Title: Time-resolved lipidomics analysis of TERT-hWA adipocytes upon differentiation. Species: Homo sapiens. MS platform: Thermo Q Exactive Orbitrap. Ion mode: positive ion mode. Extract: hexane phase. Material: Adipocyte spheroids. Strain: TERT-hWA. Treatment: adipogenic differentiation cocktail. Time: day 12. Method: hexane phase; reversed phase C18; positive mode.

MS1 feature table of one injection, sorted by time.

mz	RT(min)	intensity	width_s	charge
285.2429	0.32	9.5e3	14	-
610.1853	0.37	1.2e4	32	-
318.2429	0.37	1.1e4	32	-
277.2162	0.37	9.7e3	21	-
378.3217	0.41	9.5e3	22	-
261.2217	0.46	1.1e4	24	-
289.9256	0.46	1.1e4	30	-
319.2846	0.46	1.1e4	16	-
369.3115	0.46	1.0e4	14	-
360.2091	0.55	1.1e4	24	-
322.2953	0.55	1.0e4	14	-
271.1698	0.59	1.2e4	27	-
540.8156	0.59	9.8e3	14	-
253.1283	0.77	3.6e5	8	-
372.2402	0.77	3.4e5	8	-
282.1722	0.77	3.1e5	8	-
310.1554	0.77	2.6e5	8	-
312.1343	0.77	2.5e5	8	-
420.8855	0.77	2.4e5	13	-
488.8731	0.77	2.3e5	13	-
498.9020	0.77	2.1e5	13	-
474.2917	0.77	2.1e5	11	-
410.8567	0.77	1.3e5	16	-
556.8609	0.77	1.3e5	16	-
566.8896	0.77	1.3e5	16	-
383.2044	0.77	1.0e5	30	-
457.2781	0.77	9.0e4	16	-
354.8949	0.77	9.0e4	19	-
344.8659	0.77	4.5e4	11	-
282.1551	0.82	3.9e5	8	-
430.2654	0.82	3.9e5	11	-
275.1467	0.82	3.9e5	8	-
372.2594	0.82	3.8e5	14	-
253.1650	0.82	3.6e5	8	-
362.1593	0.82	3.1e5	8	-
311.1704	0.82	3.0e5	8	-
283.1519	0.82	3.0e5	8	-
430.9145	0.82	2.9e5	14	-
400.2547	0.82	2.7e5	8	-
490.3229	0.82	2.5e5	11	-
281.1717	0.82	2.3e5	11	-
399.2509	0.82	2.2e5	8	-
416.2860	0.82	2.2e5	14	-
310.2046	0.82	2.0e5	13	-
310.1864	0.82	1.6e5	8	-
257.2226	0.82	1.4e5	11	-
460.3123	0.82	1.3e5	11	-
354.1480	0.82	1.3e5	11	-
386.2747	0.82	1.3e5	11	-
300.7797	0.82	9.8e4	13	-
504.3384	0.82	6.6e4	11	-
259.1524	0.82	5.6e4	32	-
340.9321	0.82	5.3e4	19	-
336.2384	0.82	4.4e4	32	-
326.2175	0.86	3.6e5	11	-
292.2122	0.86	3.5e5	8	-
309.2272	0.86	3.1e5	14	-
290.2330	0.86	2.9e5	8	-
326.1809	0.86	2.5e5	11	-
255.1572	0.86	2.3e5	14	-
356.1917	0.86	2.3e5	11	-
264.1808	0.86	2.3e5	8	-
296.2072	0.86	2.3e5	14	-
370.2439	0.86	2.2e5	11	-
260.1860	0.86	2.0e5	11	-
348.1421	0.86	1.8e5	16	-
252.1809	0.86	1.7e5	11	-
326.2537	0.86	1.5e5	19	-
368.2625	0.86	1.4e5	19	-
288.2173	0.86	1.4e5	14	-
260.1496	0.86	1.3e5	16	-
300.2781	0.86	1.2e5	27	-
295.1518	0.86	1.1e5	8	-
269.1374	0.86	1.1e5	14	-
318.2278	0.86	1.0e5	22	-
308.2071	0.86	7.8e4	16	-
324.2382	0.86	7.3e4	19	-
258.2067	0.86	6.4e4	24	-
278.1965	0.86	6.4e4	19	-
258.1320	0.86	6.4e4	16	-
257.1371	0.86	6.3e4	38	-
280.1755	0.86	5.9e4	19	-
276.1809	0.86	5.9e4	19	-
324.2019	0.86	5.1e4	16	-
272.1495	0.86	3.3e4	30	-
277.1285	0.91	3.4e5	11	-
369.2599	0.91	3.0e5	11	-
288.9222	0.91	2.8e5	11	-
278.1601	0.91	2.6e5	11	-
299.1104	0.91	2.1e5	13	-
330.1913	0.91	2.1e5	16	-
300.1418	0.91	2.0e5	13	-
302.1595	0.91	2.0e5	8	-
293.1963	0.91	1.5e5	13	-
310.2227	0.91	1.5e5	16	-
294.1551	0.91	1.2e5	13	-
443.2335	0.91	1.1e5	11	-
272.2223	0.91	9.1e4	24	-
350.2540	0.91	8.2e4	22	-
262.1652	0.91	7.3e4	27	-
338.2539	0.91	6.5e4	22	-
280.2485	0.91	6.3e4	22	-
288.1808	0.91	5.1e4	40	-
308.1707	0.95	3.1e5	11	-
500.3799	0.95	1.8e5	8	-
400.3061	0.95	1.5e5	11	-
330.1527	0.95	1.3e5	11	-
322.2590	0.95	1.2e5	11	-
290.1965	0.95	7.5e4	24	-
294.2279	0.95	7.0e4	16	-
360.2747	0.95	5.7e4	11	-
292.1757	0.95	4.8e4	14	-
337.2338	0.95	4.1e4	11	-
321.2040	0.95	4.0e4	14	-
300.2170	1.00	3.4e5	11	-
348.3264	1.00	2.5e5	8	-
331.0023	1.00	2.0e5	14	-
294.2642	1.00	1.9e5	11	-
304.1763	1.00	1.5e5	11	-
558.4219	1.00	1.4e5	8	-
376.0603	1.00	1.2e5	11	-
300.2536	1.00	1.2e5	11	-
332.2434	1.00	1.1e5	27	-
272.1858	1.00	1.1e5	24	-
256.1908	1.00	1.1e5	11	-
384.3112	1.00	9.5e4	8	-
304.2122	1.00	8.6e4	30	-
340.2125	1.00	8.5e4	24	-
299.1831	1.00	8.4e4	8	-
302.2328	1.00	7.7e4	35	-
272.2586	1.00	7.7e4	11	-
358.2952	1.00	7.5e4	8	-
284.2222	1.00	7.3e4	21	-
346.2590	1.00	7.2e4	14	-
344.2434	1.00	7.1e4	14	-
344.2798	1.00	6.8e4	11	-
320.2070	1.00	6.7e4	14	-
330.2639	1.00	6.7e4	14	-
330.2279	1.00	6.7e4	40	-
270.2066	1.00	6.7e4	16	-
350.2174	1.00	6.1e4	27	-
298.2379	1.00	5.9e4	11	-
342.1914	1.00	5.2e4	11	-
376.2337	1.00	5.1e4	11	-
338.2326	1.00	4.6e4	11	-
342.2640	1.00	4.3e4	30	-
388.2694	1.00	4.2e4	35	-
348.2022	1.00	3.7e4	11	-
390.2494	1.00	3.4e4	19	-
362.2171	1.00	3.1e4	27	-
313.1635	1.00	3.1e4	16	-
386.2182	1.00	2.4e4	13	-
266.2329	1.04	1.9e5	13	-
271.1892	1.04	1.1e5	19	-
346.2227	1.04	8.5e4	16	-
311.1856	1.04	8.2e4	16	-
253.1435	1.04	5.6e4	22	-
332.2069	1.04	5.0e4	35	-
360.2383	1.04	4.9e4	27	-
424.6803	1.04	4.0e4	30	-
266.1390	1.04	3.7e4	38	-
332.3314	1.04	3.4e4	48	-
469.3937	1.04	2.6e4	24	-
341.1961	1.04	2.4e4	13	-
335.2215	1.04	2.2e4	70	-
301.1646	1.09	9.7e4	19	-
308.7628	1.09	6.6e4	24	-
382.6940	1.09	6.4e4	27	-
384.6911	1.09	5.9e4	21	-
250.8041	1.09	5.0e4	24	-
326.7322	1.09	4.9e4	27	-
398.7524	1.09	4.3e4	57	-
306.7657	1.09	4.2e4	24	-
366.7215	1.09	4.0e4	21	-
264.7796	1.09	3.4e4	30	-
426.6775	1.09	3.1e4	27	-
426.7807	1.09	2.7e4	37	-
252.8011	1.09	2.6e4	35	-
324.7352	1.13	9.0e4	30	-
340.7936	1.13	5.8e4	70	-
297.1691	1.13	5.1e4	22	-
322.7382	1.13	5.0e4	27	-
266.7766	1.13	4.5e4	32	-
283.1443	1.13	4.4e4	16	-
291.8307	1.13	4.0e4	27	-
310.7597	1.13	3.9e4	32	-
440.6531	1.13	3.9e4	24	-
380.6970	1.13	3.8e4	27	-
442.6501	1.13	3.6e4	27	-
396.7555	1.13	3.5e4	48	-
289.8337	1.13	3.4e4	19	-
368.7185	1.13	3.2e4	24	-
368.8222	1.13	3.1e4	54	-
348.7525	1.13	2.9e4	45	-
402.7644	1.13	2.6e4	37	-
406.7113	1.13	2.6e4	51	-
307.8032	1.13	2.4e4	29	-
454.7144	1.13	2.3e4	43	-
514.6703	1.13	2.2e4	24	-
293.8276	1.13	2.1e4	19	-
377.3266	1.13	2.0e4	13	-
482.6393	1.13	1.9e4	24	-
464.6702	1.13	1.9e4	24	-
328.7293	1.13	1.8e4	13	-
498.6119	1.13	1.8e4	16	-
422.6834	1.13	1.6e4	16	-
315.1786	1.13	1.5e4	16	-
299.3506	1.13	1.5e4	40	-
376.2699	1.18	1.0e5	19	-
372.2386	1.18	9.0e4	21	-
286.2016	1.18	7.9e4	38	-
326.2329	1.18	4.4e4	38	-
456.7113	1.18	3.8e4	46	-
353.1946	1.18	3.0e4	11	-
331.2112	1.18	2.9e4	11	-
458.7088	1.18	2.4e4	51	-
450.6945	1.18	2.2e4	19	-
484.6366	1.18	2.1e4	24	-
265.1435	1.18	1.9e4	29	-
428.6747	1.18	1.9e4	13	-
305.8061	1.18	1.8e4	19	-
342.2279	1.22	2.2e5	11	-
328.1335	1.22	1.7e5	11	-
351.2493	1.22	1.6e5	8	-
370.2593	1.22	1.6e5	13	-
314.2329	1.22	1.1e5	16	-
269.1750	1.22	1.0e5	13	-
400.2699	1.22	8.7e4	30	2
282.8350	1.22	6.3e4	328	-
256.8210	1.22	6.2e4	43	-
314.7796	1.22	5.9e4	40	-
307.2481	1.22	4.1e4	19	-
732.5476	1.22	2.5e4	16	-
410.7052	1.22	1.7e4	32	-
316.2486	1.27	8.4e4	48	-
324.2746	1.27	6.5e4	43	-
315.1361	1.27	5.8e4	13	-
273.8614	1.27	5.4e4	94	-
312.7827	1.27	3.7e4	40	-
404.2650	1.27	2.0e4	21	-
374.7355	1.27	2.0e4	32	-
430.6977	1.27	1.8e4	24	-
257.0999	1.27	1.8e4	16	-
300.2173	1.31	2.4e5	11	1
372.1364	1.31	1.7e5	565	-
382.3168	1.31	1.5e5	11	-
328.2486	1.31	1.5e5	11	-
283.1907	1.31	1.3e5	11	-
306.2643	1.31	7.4e4	8	-
251.1283	1.31	6.7e4	11	-
402.2857	1.31	6.0e4	13	-
384.2960	1.31	5.7e4	8	-
254.8240	1.31	5.3e4	43	-
265.1804	1.31	3.8e4	21	-
466.6669	1.31	2.2e4	43	-
358.2599	1.31	1.9e4	24	-
251.8795	1.31	1.6e4	13	-
347.8110	1.31	1.5e4	11	-
356.2435	1.35	2.8e5	13	1
323.2221	1.35	2.7e5	8	-
368.2800	1.35	2.1e5	11	-
253.1801	1.35	1.3e5	13	-
316.2124	1.35	1.0e5	13	-
299.1758	1.35	6.1e4	16	-
267.1597	1.35	5.6e4	27	-
368.2438	1.35	3.5e4	11	-
790.5889	1.35	2.6e4	13	-
360.2750	1.35	1.7e4	21	-
370.2018	1.40	1.7e5	13	-
334.2228	1.40	9.9e4	11	-
362.2541	1.40	5.3e4	13	-
316.7769	1.40	3.5e4	40	-
364.2334	1.40	2.2e4	72	-
283.2265	1.40	2.0e4	51	-
275.8586	1.40	1.9e4	35	-
268.1394	1.40	1.5e4	19	-
318.7916	1.40	1.3e4	38	-
325.1438	1.44	1.3e5	11	-
280.8380	1.44	1.0e5	306	-
292.1504	1.44	3.0e4	137	-
350.7498	1.44	2.4e4	48	-
416.3014	1.44	2.1e4	19	-
432.6946	1.44	1.8e4	27	-
334.2590	1.44	1.7e4	13	-
256.0930	1.44	1.5e4	13	-
342.8288	1.44	1.3e4	13	-
384.2750	1.49	3.1e5	19	1
350.2694	1.49	1.5e5	11	-
388.2123	1.49	1.3e5	11	-
266.2119	1.49	1.1e5	11	-
308.2224	1.49	9.7e4	16	-
338.7966	1.49	6.0e4	97	-
302.1543	1.49	3.3e4	13	-
293.2107	1.49	3.0e4	67	-
267.9178	1.49	2.9e4	116	-
287.2007	1.49	2.4e4	27	-
374.7661	1.49	2.1e4	62	-
352.7844	1.49	2.1e4	56	-
358.7810	1.49	1.8e4	102	-
366.8074	1.49	1.6e4	19	-
339.2170	1.53	3.3e5	11	-
382.2593	1.53	3.1e5	11	-
337.2012	1.53	1.6e5	11	-
354.2278	1.53	1.4e5	11	-
390.2044	1.53	1.1e5	8	-
386.2909	1.53	5.8e4	21	-
366.2644	1.53	5.6e4	16	-
338.2327	1.53	5.0e4	30	-
284.8497	1.53	4.1e4	116	-
292.7910	1.53	2.8e4	62	-
428.3015	1.53	2.3e4	24	-
398.2544	1.53	2.0e4	38	-
346.2955	1.53	1.9e4	24	-
307.1904	1.53	1.8e4	16	-
258.2431	1.53	1.7e4	54	-
334.7642	1.53	1.3e4	43	-
283.8401	1.53	1.3e4	24	-
325.2013	1.58	8.7e4	13	-
378.3216	1.58	6.0e4	8	-
265.2166	1.58	5.2e4	16	-
340.2851	1.58	3.8e4	22	-
290.7937	1.58	3.8e4	100	-
268.8647	1.58	3.0e4	164	-
310.2745	1.58	2.8e4	14	-
368.3162	1.58	2.6e4	24	-
354.3006	1.58	2.3e4	16	-
352.8373	1.58	1.5e4	29	-
421.3178	1.58	1.5e4	38	-
285.2427	1.58	1.2e4	22	-
251.2006	1.62	6.3e4	19	-
430.3171	1.62	2.4e4	27	-
330.1703	1.62	2.2e4	16	-
328.8202	1.62	2.2e4	72	-
382.8375	1.62	2.0e4	97	-
335.1257	1.67	1.4e5	14	-
372.2749	1.67	5.1e4	54	-
551.3960	1.67	4.5e4	16	-
573.4091	1.67	2.7e4	13	-
507.3699	1.71	1.2e5	16	2
529.3830	1.71	8.3e4	13	2
314.3057	1.71	3.7e4	16	-
326.8232	1.71	2.4e4	91	-
251.7336	1.71	2.2e4	16	-
448.3197	1.71	2.2e4	11	-
485.3568	1.76	2.0e5	16	2
269.2111	1.76	9.3e4	14	-
384.2384	1.76	5.4e4	11	-
426.3069	1.76	3.1e4	14	-
289.2164	1.76	3.0e4	27	-
322.8115	1.76	1.4e4	43	-
463.3434	1.80	2.7e5	14	2
492.3172	1.80	1.2e5	11	-
441.2870	1.80	1.0e5	11	-
464.2863	1.80	6.5e4	11	-
368.2928	1.80	5.7e4	11	-
908.6523	1.80	5.2e4	14	1
952.6789	1.80	3.7e4	11	-
324.8085	1.80	2.1e4	105	-
285.9642	1.80	2.0e4	75	-
790.5533	1.80	2.0e4	11	-
537.1668	1.80	1.8e4	102	-
281.8430	1.80	1.7e4	40	-
344.7930	1.80	1.6e4	27	-
274.2743	1.80	1.6e4	32	-
441.3303	1.85	3.6e5	14	2
304.2636	1.85	3.5e5	11	1
864.6263	1.85	1.3e5	14	1
317.1153	1.85	1.1e5	11	-
265.1438	1.85	6.9e4	8	-
352.2485	1.85	6.5e4	11	-
310.2017	1.85	6.3e4	11	-
702.5008	1.85	5.6e4	19	1
746.5270	1.85	4.4e4	16	-
354.2645	1.85	2.9e4	46	-
321.2422	1.85	2.7e4	19	-
302.2693	1.85	2.5e4	54	-
300.8224	1.85	2.5e4	116	-
491.3749	1.85	2.3e4	11	-
440.3594	1.85	2.3e4	14	-
311.2217	1.85	2.2e4	22	-
257.2114	1.85	2.1e4	16	-
462.1474	1.85	2.0e4	65	-
350.2541	1.85	1.8e4	75	-
410.7831	1.85	1.4e4	27	-
261.1097	1.85	1.3e4	24	-
259.1907	1.89	3.9e5	14	1
304.2487	1.89	3.4e5	14	1
419.3170	1.89	3.1e5	14	2
444.3092	1.89	2.4e5	11	-
820.5999	1.89	2.3e5	14	1
273.1849	1.89	1.0e5	14	-
397.3039	1.89	6.3e4	14	-
281.1733	1.89	6.1e4	14	-
276.2173	1.89	5.0e4	14	-
318.2430	1.89	4.7e4	14	-
356.9478	1.89	2.4e4	121	-
307.2471	1.89	1.6e4	14	-
360.7782	1.89	1.3e4	19	-
386.2906	1.94	1.5e5	16	1
614.4481	1.94	1.0e5	19	1
